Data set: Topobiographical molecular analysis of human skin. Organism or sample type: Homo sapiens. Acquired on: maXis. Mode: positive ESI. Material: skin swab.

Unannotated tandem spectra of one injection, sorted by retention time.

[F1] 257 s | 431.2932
# Large
227.1282 245.1378 255.2105 397.2210 415.2316 416.2350
# Small
105.0695 107.0861 133.0997 145.1002 161.1346 171.0983 189.1115 228.1310 246.1423 256.2117 273.2234 398.2242

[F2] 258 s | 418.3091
# Large
279.2314 297.2421
# Small
122.0268 147.1159 171.0998 227.1252 261.2195 280.2339 298.2434 372.2565 400.2488 401.2367 415.2331 416.2354

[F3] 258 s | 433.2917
# Large
227.1273 245.1382 397.2208 415.2326 416.2346
# Small
107.0863 125.0938 153.0876 171.1020 189.1110 228.1318 246.1427 255.2076 398.2249 417.2365 431.2420

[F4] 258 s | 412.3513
# Large
99.0491 107.0854 109.0712 125.0599 125.0950 157.0513 163.1181 171.0994 215.1772 227.1277 235.1447 285.2545 329.1152 335.2179 361.2749 393.2245 397.2176 410.2868

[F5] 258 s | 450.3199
# Large
227.1266 245.1376 397.2220 415.2307
# Small
97.0998 105.0333 107.0886 125.0968 228.1311 229.1268 246.1375 255.2112 291.7347 391.2125 398.2268 416.2326 448.2365 448.2717

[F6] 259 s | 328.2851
# Large
269.1746
# Small
167.1432 185.1532 270.1778

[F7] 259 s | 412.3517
# Large
121.0637 129.0762 131.0828 190.1262 261.1063 295.1577 335.2199 379.2442 410.2889
# Small
157.0480 168.1460 211.1705 222.1053 250.0820 251.1647 295.1031 319.1505 359.2490

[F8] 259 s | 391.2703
# Large
162.0220 195.1739 196.1762 298.1827 374.1974
# Small
116.0147 163.0193 167.1780 171.1061 177.1619 195.1233 213.1846 270.1842 288.2008 299.1856 300.1657 375.2051 389.1856

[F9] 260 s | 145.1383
# Large
97.1021 100.0767 103.0763 109.1003 115.0749 116.0781 117.0909
# Small
88.9802 102.9169 105.0762 115.0564 118.0952 127.1116

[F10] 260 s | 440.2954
# Large
105.0697 115.0522 117.0685 122.0254 132.0131 151.0735 157.0982 159.1175 205.1213 255.2095 283.2052 301.2155 303.2335 319.2259 320.2296 321.2420 326.1445 394.2455

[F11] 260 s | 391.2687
# Large
162.0212 195.1745 298.1828 374.2021
# Small
107.0856 115.0586 116.0130 196.1756 223.1256 284.2581 288.2039 345.0593 355.2174 356.1899 373.2116 388.3068 389.1923 389.3155

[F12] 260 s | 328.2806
# Large
149.0602 155.1061 167.1432 185.1565 193.1246 211.1336 261.1052 269.1734 270.1775 293.2141
# Small
137.0633 171.0978 183.0665 184.1374 263.1936 277.2177 285.0632 291.1966

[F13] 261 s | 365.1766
# Large
165.0205 183.0715 291.1578 327.1794 345.1944 363.2089
# Small
105.0008 107.0932 142.1371 151.0694 179.0134 191.0621 207.1707 243.0979 255.1087 282.1636 331.2007 342.1250

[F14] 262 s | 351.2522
# Large
98.0977 123.1177 131.0486 132.1022 133.0981 135.0596 149.1354 155.1111 159.0756 163.0724 203.1044 203.1413 230.0779 266.1078 304.9901 333.2073 349.1996 349.3002

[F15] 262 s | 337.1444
# Large
147.1173 149.1014 152.0313 153.0922 169.0593 187.0872 191.0374 196.2079 200.0840 251.1678 254.7314 262.0820 278.1437 295.1781 317.2897 319.2051 320.1826 335.1846

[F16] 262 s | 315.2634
# Large
105.0328 129.0664 130.0505 147.0755 149.0589
# Small
101.0728 102.0526 131.0552 150.0648 151.1485 186.1847 191.1035 281.0694 295.1612 295.1903 297.1799 297.2177 298.2058

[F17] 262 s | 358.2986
# Large
105.0329 163.0749 164.0771
# Small
92.0558 106.0370 113.0606 127.0713 137.0587 153.0947 155.1422 193.1261 205.0871 213.1426 256.1169 261.1143 267.2021 356.2760 358.3027

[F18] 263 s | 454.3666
# Large
121.0681 129.0557 129.0806 162.1168 183.0788 202.1621 229.0839 237.1246 245.1160 251.2035 257.1776 288.1701 309.2040 351.2191 353.1980 438.1963 451.2624 452.2892

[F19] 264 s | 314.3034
# Large
105.0334 149.0589 278.2448
# Small
95.0305 107.0480 125.1045 126.0954 130.0516 132.0795 147.0764 150.0611 166.0925 177.0219 184.1322 203.0592 238.1084 248.2316 252.1709

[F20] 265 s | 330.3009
# Large
149.0594 271.1938 293.2113
# Small
105.0327 123.1133 150.0614 155.1060 175.1104 191.0649 193.1201 211.1320 272.1889 275.2055 277.1731 294.2085 311.2218 314.2572 328.2427

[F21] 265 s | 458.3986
# Large
109.1004 149.0577 161.0982 211.1734 213.1159 226.1652 227.1250 231.1234 249.1459 261.1054 266.1013 291.2088 296.1046 391.3189 405.2627 439.2914 443.2506 455.3251

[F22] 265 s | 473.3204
# Large
145.1007 249.1444 259.2064 261.1082 277.2162 278.2188 295.2259 370.2436 455.2542 456.2431
# Small
162.0225 163.1151 262.1086 296.2312 309.1924 327.1980 371.2408 457.2449

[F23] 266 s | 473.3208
# Large
144.0134 145.1024 231.2064 233.0793 259.2073 261.1089 262.1122 277.2158 278.2154 295.2313 296.2277 327.1951 370.2388 455.2602 456.2407 457.2464
# Small
162.0154 438.2234

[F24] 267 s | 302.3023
# Large
236.2361 266.2477 267.2504
# Small
183.1727 200.1983 234.0970 237.2379 248.2384 249.2208 250.2202 264.2329 267.1595 284.2569 285.2632

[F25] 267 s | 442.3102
# Large
91.0538 239.1283 267.2088 285.2187 303.2314 321.2393
# Small
95.0859 105.0682 121.0643 122.0289 145.1008 155.1074 189.1274 202.1655 409.2221 409.2643 410.2617 427.2309

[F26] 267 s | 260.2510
# Large
106.0866 199.1678 242.2098
# Small
93.0446 128.9901 155.1431 159.0781 164.0946 174.9841 187.0355 192.0637 195.2315 201.1681 215.1470 235.0989 243.2250

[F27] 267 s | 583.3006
# Large
105.0354 105.0700 117.0698 121.0631 131.0855 143.0847 157.0958 224.1513 230.1472 275.1377 348.9175 463.3131 497.3476 500.1893 523.2146 564.3380 580.3541 581.3572

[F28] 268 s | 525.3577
# Large
91.0522 105.0701 129.0700 133.1026 179.0486 199.1462 201.1595 245.1387 261.1151 311.2430 329.2471 347.2566 348.2589 432.2534 490.2564 511.2442 523.2151 523.3275

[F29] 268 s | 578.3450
# Large
261.1086 261.1475 337.1045 338.1052 381.1946 441.2125 575.3120
# Small
141.0902 143.0877 201.1240 248.1424 251.1770 309.1671 365.1382 382.1909 464.2806 480.5410 575.2625

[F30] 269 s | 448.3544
# Large
145.1002 147.1165 159.1170 171.1126 233.0791 245.1370 259.1553 261.1074 306.2468 309.2599 310.2668 337.2468 355.2625 356.2646 373.2761 412.2770 430.2980 431.2978

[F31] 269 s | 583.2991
# Large
128.0598 131.0927 136.0828 143.0867 188.0921 267.1500 337.1053 357.1547 359.2091 391.2875 443.2321 463.1958 545.4019 552.3400 581.2101 581.2803 581.3454 583.3069

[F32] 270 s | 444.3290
# Large
287.2321 305.2466 306.2515 323.2592
# Small
129.0681 133.0631 136.1246 167.1090 189.1625 217.1400 233.0805 261.1108 269.2223 283.1546 307.2440 324.2630 398.2668 425.2478

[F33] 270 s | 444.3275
# Large
287.2361 305.2470 306.2494 323.2567
# Small
121.1016 133.0608 134.1047 141.1268 173.1322 181.1570 191.1439 209.1539 235.1771 288.2413 297.1421 324.2602 398.2717 427.2526

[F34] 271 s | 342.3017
# Large
105.0331 163.0746 283.1891
# Small
103.0412 107.0890 121.0998 138.0261 163.1472 164.0790 181.1583 199.1664 241.1394 284.1934 291.1935 295.2324 300.0551 307.2019 317.1097

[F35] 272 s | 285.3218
# Large
240.2318
# Small
222.1405 241.2342 252.9287 283.1493

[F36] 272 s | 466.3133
# Large
105.0318 115.0563 119.0868 149.0211 149.0577 150.0601 193.0869 227.1267 237.0759 241.1424 277.1429 327.2252 341.1003 345.2451 361.2198 411.2420 415.2556 429.2443

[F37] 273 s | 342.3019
# Large
105.0329 163.0743 240.2316 283.1891 284.1924 340.2482
# Small
91.0569 115.0755 121.1049 149.0608 157.0483 163.1463 181.1586 241.2290 281.1737 305.1703 319.1358 337.1088

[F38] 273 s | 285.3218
# Large
240.2314
# Small
91.0550 97.0704 106.0881 113.0604 119.0160 121.0657 127.1115 136.0734 149.0624 165.0910 167.0442 182.1194 189.1595 200.0697 221.1707 241.2337 274.1787

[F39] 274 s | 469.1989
# Large
116.9967 125.0910 133.1081 164.0895 204.0688 217.1200 222.1496 233.0775 240.2328 261.1093 262.1199 267.1565 283.1529 317.1041 349.1217 454.3274 466.2496 467.2603

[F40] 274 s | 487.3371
# Large
107.0862 120.0949 121.1011 137.1297 162.0212 173.1322 221.1875 245.2221 291.2297 292.2297 307.2580 309.2385 394.2383 452.2426 469.2711 470.2691 471.2540 485.2504

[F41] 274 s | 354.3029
# Large
144.0969 295.1883 296.1953
# Small
117.0010 123.0845 149.0625 151.1109 157.0484 187.0735 193.1594 223.0959 235.1385 237.1489 251.1866 313.0387 335.1880 338.7354 339.2012

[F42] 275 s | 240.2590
# Large
105.0330 163.0757
# Small
106.0385 107.0500 107.0829 147.9747 153.0922 154.0729 160.0526 161.0982 164.0777 183.1769 184.1483 190.0741 198.0951 208.1133 209.1328 220.1333

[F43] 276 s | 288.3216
# Large
106.0852 241.2354 242.2453 254.2486 255.2449 271.1891 272.2575 286.3069
# Small
109.0651 174.9764 178.9869 181.0427 185.9822 211.2024 227.1321 268.1259 270.2786 273.2617

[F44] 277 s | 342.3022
# Large
105.0323 163.0748 164.0753 240.2332 283.1896 284.1933
# Small
106.0382 125.0956 144.1031 154.0976 181.1176 181.1576 182.1635 199.1688 215.0831 241.2326 285.1996 291.2022

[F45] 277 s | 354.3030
# Large
295.1897 296.1930
# Small
109.1001 135.1151 137.0936 137.1333 138.1371 163.0726 165.1628 167.1021 175.1421 191.0815 225.1528 290.8969 297.2155 298.2675 299.1953 352.1824

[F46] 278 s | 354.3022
# Large
193.1555 209.0638 261.2170 295.1894 296.1950
# Small
101.0597 109.0999 123.1177 137.0947 137.1321 144.1042 151.1184 205.0928 258.1030 258.1318 295.1270 313.1023 345.2213

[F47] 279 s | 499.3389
# Large
105.0690 116.0153 261.1088 285.2189 303.2318 304.2340 321.2425 396.2553 481.2738 482.2628
# Small
119.0838 145.1006 162.0228 187.1496 262.1139 353.2131 406.2401 483.2646

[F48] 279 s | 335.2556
# Large
107.0871 123.0790 123.1145 135.0777 149.0588 150.0645 163.0396 177.1343 204.0691 217.1144 229.1712 233.2281 266.1274 292.0951 315.2206 317.2001 317.2674 327.7391

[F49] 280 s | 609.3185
# Large
109.1025 143.0831 154.0796 169.1020 228.1525 293.1817 321.1997 338.1103 365.1314 411.0858 454.2304 455.7020 495.7399 511.0443 549.2384 607.3129 607.4128 609.3240

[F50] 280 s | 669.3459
# Large
105.0355 107.0913 118.0724 133.0616 149.0967 169.1015 184.1215 193.1087 203.1004 245.1360 281.0996 355.2075 379.2336 382.1974 609.2459 667.2562 667.2964 667.3704

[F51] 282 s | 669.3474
# Large
105.0722 121.0659 131.0875 141.0675 154.0780 155.0827 183.0358 184.1241 199.1151 228.1398 316.2814 382.4034 429.1870 539.8307 549.2302 609.2614 631.3682 652.3447

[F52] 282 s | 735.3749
# Large
101.0717 171.1240 173.0932 288.2920 289.2352 316.2830 365.1307 376.1926 385.2000 397.1854 407.4820 419.0899 450.2983 491.3055 501.9568 514.9622 691.2990 711.8631

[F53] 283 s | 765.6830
# Large
280.2589 298.2751 316.2809 317.2876
# Small
107.0496 108.0893 123.0780 221.1049 221.1286 244.2682 245.1482 250.2505 278.2522 288.2925 301.1587 302.2361 583.3381 703.4113

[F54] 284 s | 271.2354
# Large
107.0860 133.1001 145.0992 151.1107 155.1046 159.1158 161.0950 161.1342 175.1148 213.1628 237.1835 253.1959 254.1999 269.1353
# Small
121.1007 128.1144 219.1750 238.1878

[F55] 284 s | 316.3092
# Large
105.0329 149.0599 280.2632
# Small
99.0768 106.0342 107.0500 123.1177 131.0714 150.0612 163.0750 171.0302 184.1627 185.1272 237.1092 250.2502 279.2025 298.2760 301.1835

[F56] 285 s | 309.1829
# Large
105.0693 107.0489 133.0658 137.0597 147.1192 157.0629 161.0606 162.0663 175.0736 178.0813 235.0742 253.0890 255.0985 267.1007 277.1229 281.1499 292.1901 293.2128

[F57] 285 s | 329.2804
# Large
130.0498 147.0758 149.0591
# Small
105.0326 105.0701 106.0403 129.0656 145.0963 171.1343 179.1043 194.9942 195.0567 203.1016 225.2065 234.0850 277.2148 293.2090 325.1634

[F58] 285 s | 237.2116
# Large
105.0325 151.1118 163.0753
# Small
106.0362 117.0892 121.0856 122.9699 123.0780 133.0982 147.1174 152.1023 155.1062 162.9037 164.0821 178.0934 203.1130 227.9538 235.1692

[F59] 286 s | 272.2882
# Large
254.2474
# Small
100.0745 183.1725 224.2363 225.2408 236.2352 255.2508 256.2518

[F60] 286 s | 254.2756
# Large
163.0743 224.2367
# Small
99.0808 111.0759 114.1010 121.0506 126.0983 133.0661 156.1827 164.0801 181.1203 211.0839 220.0921 221.0902 226.2460 234.1094 236.2408 239.1249
